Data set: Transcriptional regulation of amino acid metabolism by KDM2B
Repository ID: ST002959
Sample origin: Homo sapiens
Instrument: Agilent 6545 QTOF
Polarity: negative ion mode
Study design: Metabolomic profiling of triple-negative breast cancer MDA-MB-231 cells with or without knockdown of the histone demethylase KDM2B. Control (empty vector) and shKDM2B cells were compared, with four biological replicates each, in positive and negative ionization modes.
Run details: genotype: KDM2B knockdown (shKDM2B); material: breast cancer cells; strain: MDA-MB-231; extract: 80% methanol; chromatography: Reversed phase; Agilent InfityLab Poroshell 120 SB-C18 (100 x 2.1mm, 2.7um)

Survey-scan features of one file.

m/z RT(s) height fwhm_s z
231.0982 111 5.0e4 4 -
238.9311 111 4.7e4 6 -
232.9438 111 4.3e4 7 -
244.9231 111 4.2e4 10 -
214.8829 111 4.2e4 4 -
222.9149 111 3.6e4 9 -
150.0548 111 2.3e5 4 -
132.9450 111 2.2e5 9 -
206.0395 111 1.7e5 4 -
131.0335 111 8.5e4 20 -
162.8378 111 7.8e4 19 -
150.8855 111 6.0e4 9 -
554.1234 111 5.8e4 10 1
235.9257 111 4.3e4 8 -
526.0888 112 2.3e5 5 1
566.1073 112 1.4e5 5 1
548.0701 112 1.2e5 5 1
180.9720 112 1.1e5 9 -
160.8407 112 9.3e4 10 -
154.0609 112 9.1e4 4 -
213.8884 112 7.0e4 4 -
558.0983 112 7.0e4 4 -
215.8858 112 5.7e4 5 -
203.0343 112 3.5e4 6 -
348.0467 113 1.5e5 5 -
500.1194 113 1.5e5 6 1
358.0762 113 1.2e5 4 -
388.0657 113 6.5e4 6 -
504.1076 113 5.8e4 6 -
350.0436 113 5.2e4 5 -
576.9099 113 3.8e4 20 -
362.0684 113 3.6e4 6 -
200.0555 114 1.1e5 7 -
270.0050 114 4.0e4 4 -
204.0325 114 1.4e5 5 -
240.0483 114 1.2e5 9 -
243.9523 114 1.1e5 3 -
342.0444 114 8.2e4 5 -
297.1090 114 5.7e4 3 -
641.1357 114 4.9e4 5 -
310.0534 115 3.1e5 5 -
138.0182 115 2.7e5 5 -
176.0361 115 2.4e5 19 -
186.9964 115 1.6e5 8 -
619.1541 115 9.9e4 5 -
421.1031 115 9.1e4 6 -
346.0301 115 7.6e4 4 -
172.0412 115 4.4e4 6 -
410.0471 115 3.5e4 6 -
441.1129 116 2.2e5 4 -
292.8710 116 1.7e5 9 -
326.0917 116 1.6e5 7 -
205.0515 116 9.6e4 10 -
242.0278 116 8.7e4 7 -
419.1305 116 8.0e4 4 -
218.0662 116 6.5e4 4 -
276.0334 116 5.6e4 6 -
498.0719 116 5.5e4 5 -
238.0385 116 5.4e4 4 -
288.1198 116 5.2e4 5 -
568.9174 116 5.0e4 15 -
289.8795 116 4.6e4 8 -
461.0790 116 4.3e4 3 -
343.1255 116 3.6e4 3 -
175.0407 116 3.6e5 20 -
126.0187 116 2.2e5 5 -
231.0300 116 1.7e5 6 -
98.0232 116 1.6e5 11 -
98.9476 116 1.3e5 17 -
446.0581 116 9.5e4 4 -
308.0988 116 9.2e4 6 -
227.9598 116 8.9e4 6 -
593.0421 116 6.5e4 5 -
124.0060 116 5.2e4 17 -
592.1368 116 5.1e4 3 -
457.1008 116 4.9e4 6 -
732.1340 116 4.7e4 3 -
330.0612 116 4.7e4 4 -
559.1262 116 3.9e4 3 -
295.0339 117 3.4e5 5 1
327.9598 117 2.2e5 6 -
581.1086 117 1.9e5 4 1
399.0188 117 1.5e5 5 -
339.0148 117 1.5e5 7 -
377.0364 117 1.2e5 4 -
201.9669 117 1.2e5 8 -
488.0435 117 1.1e5 6 -
190.0169 117 1.0e5 16 -
755.0761 117 8.0e4 9 -
424.0670 117 7.9e4 4 -
193.8145 117 7.6e4 8 -
440.0389 117 7.3e4 4 -
341.0296 117 6.3e4 7 -
550.0431 117 6.3e4 4 -
82.0282 117 5.2e4 6 -
122.0233 117 5.2e4 37 -
503.9591 117 5.0e4 20 -
349.9422 117 4.7e4 6 -
352.9922 117 4.5e4 7 -
272.0583 117 3.6e4 4 -
444.0699 118 3.5e5 9 1
347.0472 118 3.0e5 7 -
137.0341 118 1.6e5 5 -
133.0492 118 1.6e5 4 -
201.8009 118 1.4e5 8 -
657.0136 118 1.4e5 6 1
678.9944 118 8.5e4 6 -
687.9432 118 8.0e4 4 -
237.0418 118 4.5e4 10 -
268.9631 118 3.6e4 6 -
567.9148 118 1.8e5 22 -
147.0092 118 1.2e5 7 -
213.0122 118 9.7e4 7 -
211.9958 118 7.2e4 8 -
163.0042 118 7.0e4 12 -
178.0154 118 6.4e4 17 -
286.8809 118 4.7e4 7 -
404.0937 119 8.5e4 2 -
324.0335 119 3.5e4 3 -
311.0860 119 1.0e5 3 -
305.9524 119 5.0e4 9 -
126.9347 119 4.9e4 4 -
219.0310 119 4.8e4 29 -
234.0598 119 4.2e4 3 -
291.8767 119 4.1e4 8 -
273.9654 119 3.5e4 4 -
264.0100 120 1.9e5 5 -
253.9809 120 1.0e5 9 -
243.9518 120 9.3e4 3 -
275.0883 120 5.9e4 2 -
394.9765 120 4.7e4 8 -
213.8885 120 4.5e4 3 -
321.0761 120 4.4e4 6 -
396.9741 120 3.9e4 3 -
463.9995 120 3.5e4 6 -
244.0628 120 3.5e4 2 -
116.0339 121 2.0e5 15 -
144.0336 121 9.4e4 15 -
218.0195 121 7.1e4 4 -
387.2245 121 5.1e4 3 -
292.1664 121 4.3e4 3 -
228.0637 121 4.1e4 8 -
94.9235 121 2.9e5 5 -
154.9269 121 2.0e5 5 -
157.0105 121 1.2e5 7 -
295.0930 121 1.0e5 3 -
294.1586 121 7.7e4 4 -
368.1440 121 5.2e4 3 -
316.1407 121 3.5e4 3 -
148.9512 122 3.4e5 5 -
378.0980 122 2.0e5 6 -
253.0956 122 6.2e4 3 -
180.9720 122 5.5e4 6 -
315.0957 122 5.4e4 3 -
148.0424 123 1.0e5 5 -
285.1066 123 8.9e4 3 -
245.0775 123 5.9e4 10 -
187.1079 123 3.8e4 3 -
274.1771 123 3.6e4 4 -
585.0218 123 6.6e4 6 2
580.5483 123 4.1e4 6 -
709.1208 124 3.4e5 5 1
146.0447 124 1.1e5 7 -
731.1031 124 1.1e5 6 1
102.0545 124 1.0e5 6 -
346.0559 124 7.8e4 4 -
203.1025 124 6.0e4 4 -
622.1362 124 5.6e4 4 2
231.0141 124 5.1e4 4 -
589.5307 124 4.7e4 6 2
939.2027 124 4.5e4 4 2
558.5673 124 4.2e4 6 2
844.1714 124 4.1e4 4 -
305.0683 124 4.1e4 5 -
167.0551 124 3.9e4 65 -
377.1203 125 2.9e5 4 -
917.2193 125 2.6e5 4 2
170.0448 125 2.5e5 6 -
322.0717 125 2.2e5 4 -
649.1000 125 1.6e5 5 1
286.0334 125 1.2e5 6 -
399.1011 125 1.2e5 4 -
928.2111 125 1.0e5 4 2
397.0916 125 1.0e5 4 -
292.0480 125 9.1e4 4 -
569.5580 125 8.5e4 6 2
354.0614 125 8.3e4 6 -
272.0174 125 8.2e4 5 -
328.0582 125 7.1e4 7 -
304.0608 125 6.7e4 6 -
278.0255 125 6.7e4 3 -
789.0884 125 6.7e4 4 1
864.6437 125 6.5e4 4 2
665.0633 125 6.4e4 5 1
627.1401 125 5.4e4 4 1
822.1904 125 5.2e4 4 -
267.9965 125 5.1e4 6 -
630.1186 125 3.8e4 3 -
182.9903 125 1.8e5 6 -
453.1128 125 4.5e4 4 -
